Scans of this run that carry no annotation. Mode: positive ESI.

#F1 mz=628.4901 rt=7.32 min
133.0845  128 | 134.0916  68 | 177.1111  154 | 203.1833  65 | 285.2786  161 | 397.2397  133 | 415.2535  83 | 611.4718  999 | 612.4728  216 | 613.4767  103.

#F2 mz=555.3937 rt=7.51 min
301.1640  77 | 309.2765  533 | 310.2778  95 | 314.2812  83 | 539.4003  103 | 546.8871  347 | 547.3868  202 | 549.8668  145 | 553.3730  165 | 555.3988  999.

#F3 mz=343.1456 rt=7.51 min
105.0319  252 | 106.0364  111 | 163.0742  999 | 164.0798  116 | 185.1178  70 | 249.1913  58 | 291.1587  50 | 303.0979  48 | 333.2039  50 | 341.3032  55.

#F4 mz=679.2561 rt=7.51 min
303.1914  55 | 337.1045  710 | 338.1068  190 | 339.1134  44 | 365.1350  999 | 366.1377  280 | 367.1404  66.

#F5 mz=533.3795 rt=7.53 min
221.1345  107 | 309.2766  607 | 310.2818  207 | 311.2795  110 | 524.8674  482 | 525.3693  250 | 525.8668  137 | 527.3483  120 | 527.8438  107 | 533.3828  999.

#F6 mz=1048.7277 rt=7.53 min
156.0613  105 | 165.0718  82 | 270.7444  92 | 308.8677  85 | 309.2791  999 | 310.2820  173 | 320.2140  85 | 374.0318  88 | 1045.7084  112 | 1048.7416  656.

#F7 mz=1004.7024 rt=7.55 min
163.0761  61 | 279.1836  51 | 309.2778  477 | 310.2808  215 | 365.1290  60 | 633.3449  47 | 701.0068  47 | 987.6830  70 | 1002.6766  51 | 1004.7075  999.

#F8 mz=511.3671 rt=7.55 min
295.6881  120 | 309.2784  999 | 310.2804  316 | 491.3694  164 | 502.8578  356 | 503.3613  243 | 503.8639  167 | 505.8284  149 | 509.3434  233 | 511.3721  505.

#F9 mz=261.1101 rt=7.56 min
143.1038  45 | 202.0455  41 | 207.1271  47 | 209.1520  56 | 210.1670  47 | 227.1616  41 | 230.8705  41 | 252.9432  58 | 259.0948  145 | 261.1091  999.

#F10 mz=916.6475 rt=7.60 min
135.1129  46 | 182.1107  37 | 309.2758  446 | 310.2786  144 | 438.3508  43 | 545.9485  37 | 591.3680  37 | 601.3842  36 | 899.6287  97 | 916.6536  999.

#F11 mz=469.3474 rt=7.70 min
133.1409  562 | 151.1567  479 | 157.1362  999 | 193.1452  562 | 197.1982  500 | 209.1291  479 | 213.1771  500 | 293.1372  479 | 450.5143  833 | 467.2710  604.

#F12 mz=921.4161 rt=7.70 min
177.1463  909 | 178.1486  999 | 215.2463  397 | 342.0385  487 | 545.4025  615 | 546.4130  435 | 790.2401  474 | 799.6449  435 | 917.7473  717 | 918.7600  500.

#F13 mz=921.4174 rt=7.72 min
142.1186  423 | 177.1534  440 | 247.2495  474 | 322.0318  830 | 339.1505  423 | 504.7493  440 | 629.5779  440 | 678.1966  711 | 790.2300  999 | 919.8843  576.

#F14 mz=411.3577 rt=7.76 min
128.0645  56 | 141.0705  60 | 157.0984  94 | 177.0910  54 | 255.2185  60 | 273.1308  58 | 342.2573  58 | 393.3544  94 | 395.3514  60 | 411.3590  999.

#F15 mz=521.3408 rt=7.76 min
95.0859  210 | 107.0875  216 | 227.1256  999 | 245.1367  715 | 246.1371  335 | 313.2731  426 | 314.2778  210 | 484.3703  488 | 519.3651  216 | 521.3443  835.

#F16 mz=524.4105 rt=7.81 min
119.0844  242 | 133.0867  393 | 285.2795  283 | 343.1376  454 | 365.1330  545 | 479.3918  555 | 480.3977  595 | 521.3446  484 | 522.3469  535 | 524.4039  999.

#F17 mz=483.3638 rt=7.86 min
125.0946  51 | 135.0785  77 | 171.0993  124 | 189.1114  52 | 190.1133  51 | 227.1236  91 | 239.2330  76 | 435.3632  57 | 480.3986  58 | 483.3660  999.

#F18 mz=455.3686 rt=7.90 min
98.1046  77 | 127.1525  77 | 160.9896  83 | 192.9513  77 | 199.1294  104 | 239.2314  107 | 399.4014  89 | 399.7710  83 | 413.3739  116 | 455.3708  999.

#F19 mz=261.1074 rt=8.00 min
137.0963  57 | 197.1747  51 | 207.1317  60 | 208.0750  46 | 209.1030  49 | 209.1501  44 | 225.1449  57 | 227.1627  62 | 259.0954  46 | 261.1086  999.

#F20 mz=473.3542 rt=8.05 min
111.0770  102 | 176.1487  80 | 189.1582  86 | 201.1312  80 | 205.1903  134 | 384.7118  80 | 427.3575  999 | 428.3620  417 | 429.3533  121 | 471.3387  115.

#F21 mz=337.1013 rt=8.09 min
105.0711  26 | 128.0577  30 | 135.1063  33 | 141.1578  33 | 253.8354  34 | 287.1657  30 | 291.1923  29 | 297.1254  37 | 335.1791  51 | 337.1025  999.

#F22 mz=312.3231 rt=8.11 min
105.0333  50 | 149.0606  188 | 176.0773  47 | 193.1596  43 | 214.1386  45 | 267.1644  52 | 280.1580  54 | 291.1996  47 | 310.3092  50 | 312.3237  999.

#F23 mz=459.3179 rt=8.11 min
109.1003  124 | 121.0996  175 | 188.1109  93 | 261.1040  117 | 412.3474  82 | 430.2817  82 | 441.3272  93 | 443.3454  134 | 457.3465  79 | 459.3209  999.

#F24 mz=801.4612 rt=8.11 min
337.1048  104 | 365.1335  370 | 366.1422  131 | 438.3446  134 | 457.3142  94 | 459.3228  999 | 460.3261  351 | 477.3306  102 | 798.5215  94 | 801.4709  96.

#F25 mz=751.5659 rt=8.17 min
115.1148  181 | 173.1512  274 | 233.1762  149 | 365.1337  153 | 423.3563  153 | 665.4877  144 | 748.5215  223 | 748.5362  149 | 749.4803  386 | 751.5677  999.

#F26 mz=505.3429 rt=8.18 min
111.0809  97 | 112.1164  89 | 120.0472  114 | 127.0720  114 | 181.0904  106 | 261.1012  110 | 309.2817  118 | 310.2734  93 | 310.2979  102 | 505.3480  999.

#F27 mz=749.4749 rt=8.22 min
115.1079  148 | 173.1489  180 | 231.1925  209 | 232.1935  169 | 267.1192  241 | 269.7164  140 | 337.0998  140 | 365.1315  217 | 747.4489  205 | 749.4808  999.

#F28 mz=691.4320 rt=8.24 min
123.0796  44 | 125.0951  55 | 209.0785  53 | 413.2088  53 | 415.2225  47 | 503.3377  52 | 654.4738  45 | 655.4655  43 | 689.4640  44 | 691.4387  999.

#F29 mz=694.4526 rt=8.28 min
137.1336  118 | 229.1448  126 | 262.1830  101 | 427.2716  110 | 588.2844  139 | 691.4414  110 | 691.4960  135 | 692.4546  118 | 692.5114  164 | 694.4595  999.

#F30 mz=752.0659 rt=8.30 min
173.1540  347 | 262.2460  140 | 267.1639  145 | 365.1326  384 | 366.1367  231 | 439.3365  186 | 744.0621  165 | 749.5334  190 | 750.4897  215 | 752.0739  999.

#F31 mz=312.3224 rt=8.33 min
105.0293  93 | 135.1135  52 | 149.0585  148 | 149.0971  72 | 168.1075  52 | 232.1763  65 | 293.2083  57 | 295.0529  52 | 295.1895  52 | 312.3250  999.

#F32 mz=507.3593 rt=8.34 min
177.1236  72 | 211.1005  61 | 230.1433  61 | 231.1911  56 | 267.1465  56 | 335.0394  58 | 415.2594  64 | 467.3320  66 | 504.6524  58 | 507.3642  999.

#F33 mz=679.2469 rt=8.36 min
107.0308  45 | 151.1118  64 | 243.0972  49 | 337.1056  651 | 338.1093  182 | 365.1363  999 | 366.1384  352 | 367.1406  72 | 379.2465  81 | 677.4619  61.

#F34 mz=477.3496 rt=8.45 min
177.0971  44 | 177.1606  44 | 189.1704  54 | 223.1604  50 | 276.2021  44 | 299.0688  44 | 311.2201  54 | 421.3888  50 | 425.3798  54 | 477.3545  999.

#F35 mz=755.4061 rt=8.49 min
109.0994  73 | 196.1462  65 | 225.1398  68 | 270.2117  75 | 336.2412  70 | 365.1354  999 | 366.1358  185 | 369.2026  68 | 751.5552  73 | 752.5687  88.

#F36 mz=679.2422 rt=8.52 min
163.0701  53 | 283.2610  73 | 284.2686  50 | 337.1023  656 | 338.1032  74 | 339.1072  48 | 365.1348  999 | 366.1382  247 | 676.4986  54 | 676.6057  60.

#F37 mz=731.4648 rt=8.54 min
209.1176  139 | 225.1516  80 | 249.1076  75 | 327.2138  107 | 337.0995  112 | 489.3579  78 | 728.5861  350 | 729.5041  102 | 729.5864  243 | 731.4681  999.

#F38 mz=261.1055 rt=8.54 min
127.1101  54 | 139.0696  47 | 207.1414  47 | 209.1521  110 | 210.1539  44 | 221.1143  51 | 227.1609  37 | 259.0963  124 | 261.1086  999.

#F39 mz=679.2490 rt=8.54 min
283.2597  113 | 284.2647  48 | 337.1029  720 | 338.1106  132 | 365.1340  999 | 366.1387  200 | 367.1375  83 | 503.3306  56 | 677.4846  63 | 677.6133  49.

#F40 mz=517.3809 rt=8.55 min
177.0896  155 | 261.1119  83 | 261.1457  209 | 337.0992  74 | 354.1283  46 | 377.1888  46 | 481.3875  61 | 482.3881  55 | 515.3607  163 | 517.3843  999.

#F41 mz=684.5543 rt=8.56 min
227.1293  111 | 265.1671  92 | 338.1063  111 | 365.1339  122 | 366.1347  142 | 649.4637  134 | 667.5298  153 | 668.5342  153 | 682.5163  111 | 684.5609  999.

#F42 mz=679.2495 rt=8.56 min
283.2635  144 | 337.1029  572 | 338.1081  128 | 365.1342  999 | 366.1381  204 | 676.5947  95 | 677.6267  45.

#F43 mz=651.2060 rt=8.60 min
115.0769  54 | 227.1254  56 | 233.1939  54 | 337.1038  999 | 338.1062  254 | 339.1162  91 | 386.7036  63 | 558.5667  61 | 647.4824  111 | 649.4570  59.

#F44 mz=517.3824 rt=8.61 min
149.0507  68 | 177.0920  97 | 178.0878  63 | 224.1770  60 | 263.1593  70 | 265.1433  77 | 479.4048  68 | 480.4080  72 | 515.3333  210 | 517.3836  999.

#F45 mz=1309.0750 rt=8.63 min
451.3533  999 | 452.3553  427 | 453.3592  55 | 469.3630  368 | 470.3671  142 | 471.3790  42 | 879.7180  672 | 880.7232  577 | 881.7228  155.

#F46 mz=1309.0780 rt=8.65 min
309.2738  48 | 451.3517  999 | 452.3536  248 | 453.3603  71 | 469.3630  481 | 470.3710  197 | 879.7183  951 | 880.7186  859 | 881.7282  232 | 882.7384  58.

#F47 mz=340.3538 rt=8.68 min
105.0314  114 | 124.0864  22 | 135.1108  20 | 141.0916  26 | 147.9748  20 | 163.0743  310 | 164.0790  20 | 285.1879  17 | 338.1045  213 | 340.3563  999.

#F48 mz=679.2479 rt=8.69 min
283.2609  135 | 337.1035  655 | 338.1070  133 | 340.3586  43 | 365.1338  999 | 366.1385  254 | 676.6068  61 | 677.4567  184.

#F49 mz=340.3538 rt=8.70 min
105.0321  61 | 109.0598  15 | 125.9583  14 | 163.0735  171 | 185.1177  18 | 211.1637  14 | 217.0809  14 | 338.1068  78 | 338.1993  18 | 340.3562  999.

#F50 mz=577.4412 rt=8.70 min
261.1081  262 | 262.1101  138 | 337.1025  706 | 338.1054  214 | 365.1335  419 | 366.1343  276 | 568.9332  352 | 569.4362  284 | 569.9319  220 | 577.4481  999.

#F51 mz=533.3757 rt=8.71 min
171.1055  102 | 193.1172  161 | 211.1290  102 | 261.9770  97 | 284.2893  97 | 285.3024  102 | 327.1993  102 | 337.0984  102 | 513.3563  106 | 533.3805  999.

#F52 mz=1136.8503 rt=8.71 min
137.0824  112 | 155.0840  120 | 205.0890  89 | 279.1901  97 | 309.2818  139 | 337.1080  182 | 737.9599  93 | 793.5799  159 | 1134.8300  128 | 1136.8638  999.

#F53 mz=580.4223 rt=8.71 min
231.1902  355 | 267.1581  360 | 568.9268  558 | 569.4327  846 | 569.9370  544 | 571.9133  346 | 577.4417  666 | 577.9465  959 | 578.4436  419 | 580.4267  999.

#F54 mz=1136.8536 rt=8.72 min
102.1030  89 | 115.1067  130 | 145.0994  156 | 284.1926  85 | 293.2221  134 | 461.2516  104 | 787.3757  93 | 824.5634  130 | 1134.8419  89 | 1136.8586  999.

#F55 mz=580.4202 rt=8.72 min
173.1507  500 | 267.1569  304 | 568.9296  478 | 569.4393  340 | 569.9405  351 | 571.4080  232 | 577.4486  543 | 577.9473  999 | 578.4496  622 | 580.4286  738.

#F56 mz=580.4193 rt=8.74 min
173.1538  229 | 267.1563  241 | 568.9317  532 | 569.4373  291 | 569.9296  274 | 571.9147  345 | 577.4470  999 | 577.9487  965 | 578.4495  546 | 580.4232  795.

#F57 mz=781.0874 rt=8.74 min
115.1096  195 | 117.0874  210 | 173.1519  458 | 175.1355  214 | 365.1328  911 | 387.2584  185 | 772.0844  185 | 778.5402  438 | 778.6784  244 | 781.0941  999.

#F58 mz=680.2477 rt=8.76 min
283.2583  84 | 284.2656  42 | 337.1022  622 | 338.1049  131 | 365.1359  999 | 366.1392  318 | 367.1449  52 | 677.6061  45.

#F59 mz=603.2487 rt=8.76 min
131.0697  84 | 175.1339  81 | 261.1094  252 | 283.2275  78 | 313.2326  81 | 365.1351  999 | 366.1360  213 | 584.9666  84 | 600.4711  97 | 601.4350  217.

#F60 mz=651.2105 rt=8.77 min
137.1343  48 | 155.1088  62 | 261.1080  102 | 293.1771  73 | 337.1035  999 | 337.1531  62 | 338.1061  203 | 339.1102  59 | 345.2393  70 | 649.4614  184.

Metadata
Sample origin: Homo sapiens
Instrument: maXis
Study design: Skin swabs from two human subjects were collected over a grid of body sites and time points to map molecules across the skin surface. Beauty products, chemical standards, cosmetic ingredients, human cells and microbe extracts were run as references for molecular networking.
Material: skin swab
Title: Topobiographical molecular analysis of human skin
